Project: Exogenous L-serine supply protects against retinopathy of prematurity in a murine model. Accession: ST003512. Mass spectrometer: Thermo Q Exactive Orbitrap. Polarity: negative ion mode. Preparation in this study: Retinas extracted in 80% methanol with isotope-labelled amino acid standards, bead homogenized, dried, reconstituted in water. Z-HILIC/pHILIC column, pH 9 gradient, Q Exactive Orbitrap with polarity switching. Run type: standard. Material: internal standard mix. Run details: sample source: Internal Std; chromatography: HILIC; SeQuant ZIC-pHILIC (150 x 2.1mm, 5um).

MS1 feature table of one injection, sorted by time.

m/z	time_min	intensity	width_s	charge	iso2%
112.050	0.13	2.5e6	5	1	-
146.023	0.13	1.3e6	6	-	-
80.964	0.13	5.6e5	6	-	-
96.008	0.13	4.7e5	5	-	-
73.028	0.13	4.2e5	6	-	-
74.023	0.13	3.8e5	5	-	-
157.122	0.13	3.2e5	9	1	-
87.044	0.13	2.4e5	7	-	-
71.013	0.13	6.7e4	5	-	-
330.998	0.13	4.0e4	5	-	-
93.033	0.15	7.0e5	13	-	-
219.174	0.15	8.8e4	17	1	-
194.938	0.15	5.8e4	49	-	-
94.979	0.17	2.9e6	30	-	-
172.956	0.17	6.9e5	49	-	-
95.979	0.17	1.1e5	328	-	-
91.021	0.17	9.9e4	11	-	-
173.956	0.17	5.5e4	30	-	-
292.890	0.17	4.8e4	49	-	-
116.927	0.20	1.3e5	84	-	-
232.923	0.20	8.8e4	49	-	-
194.904	0.23	9.7e4	39	-	-
106.019	0.32	5.2e4	10	-	-
82.029	0.34	2.8e5	67	-	-
107.024	0.34	1.4e5	16	-	-
106.059	0.34	7.5e4	8	-	-
106.020	0.38	7.1e4	8	-	-
106.040	0.54	1.1e7	21	-	-
83.024	0.54	1.4e6	12	-	-
106.020	0.60	9.4e4	9	-	-
198.077	0.62	1.7e5	29	-	-
89.013	0.65	1.4e5	143	-	-
166.982	0.73	5.3e4	170	-	-
67.029	0.73	4.7e4	20	-	-
106.019	0.78	1.1e5	9	-	-
106.059	0.78	1.0e5	16	-	-
107.014	0.78	3.9e4	9	-	-
155.035	0.80	7.6e4	132	-	-
134.046	0.84	4.1e4	79	-	-
134.054	0.91	4.1e4	145	-	-
190.072	0.93	1.5e5	53	-	-
187.072	0.93	7.0e4	176	-	-
118.003	0.93	4.4e4	196	-	-
106.040	0.95	1.8e7	117	1	-
83.024	0.95	2.1e6	39	-	-
109.039	0.95	2.1e6	139	-	-
91.029	0.95	1.5e6	137	-	-
92.024	0.95	1.0e6	161	-	-
121.051	0.95	9.5e5	137	-	-
82.040	0.95	7.3e5	184	1	-
136.050	0.95	6.6e5	187	-	-
108.019	0.95	2.6e5	129	-	-
107.024	0.95	2.2e5	124	-	-
189.077	0.95	2.0e5	46	-	-
121.039	0.95	2.0e5	140	-	-
111.055	0.95	1.5e5	190	-	-
117.019	0.95	1.1e5	37	-	-
135.030	0.95	1.1e5	160	-	-
93.008	0.95	9.9e4	151	-	-
142.040	0.95	9.2e4	136	-	-
143.035	0.95	8.2e4	98	-	-
146.046	0.95	6.3e4	65	-	-
94.040	0.95	5.4e4	15	-	-
107.015	0.95	5.1e4	20	-	-
119.035	0.95	4.9e4	139	-	-
123.066	0.95	4.9e4	139	-	-
164.056	0.95	4.7e4	143	-	-
197.057	0.95	4.7e4	81	-	-
122.071	0.95	4.6e4	135	-	-
213.077	0.95	4.4e4	112	-	-
192.088	0.95	3.8e4	25	-	-
106.060	1.06	9.5e4	4	-	-
106.019	1.11	1.1e5	12	-	-
98.035	1.11	5.6e4	188	-	-
144.043	1.11	3.8e4	27	-	-
253.216	1.15	6.1e4	201	-	-
336.897	1.15	3.8e4	20	-	-
148.050	1.26	6.7e5	187	-	-
162.066	1.26	3.0e5	186	1	-
149.045	1.26	2.6e5	178	-	-
160.050	1.26	1.8e5	187	-	-
162.077	1.26	1.2e5	163	-	-
160.061	1.26	1.1e5	91	-	-
201.077	1.26	1.1e5	158	-	-
117.019	1.26	1.1e5	25	-	-
174.066	1.26	9.8e4	188	-	-
203.092	1.26	9.3e4	171	-	-
133.059	1.26	8.1e4	188	-	-
147.030	1.26	7.0e4	150	-	-
146.054	1.26	6.6e4	188	-	-
127.050	1.26	5.5e4	103	-	-
241.083	1.26	5.2e4	113	-	-
107.055	1.26	4.6e4	73	-	-
252.099	1.28	6.4e4	178	-	-
106.020	1.30	1.1e5	12	-	-
84.027	1.30	4.2e4	132	-	-
106.059	1.35	1.3e5	16	-	-
120.019	1.42	1.1e5	187	-	-
166.061	1.42	8.7e4	135	-	-
191.056	1.42	8.3e4	48	-	-
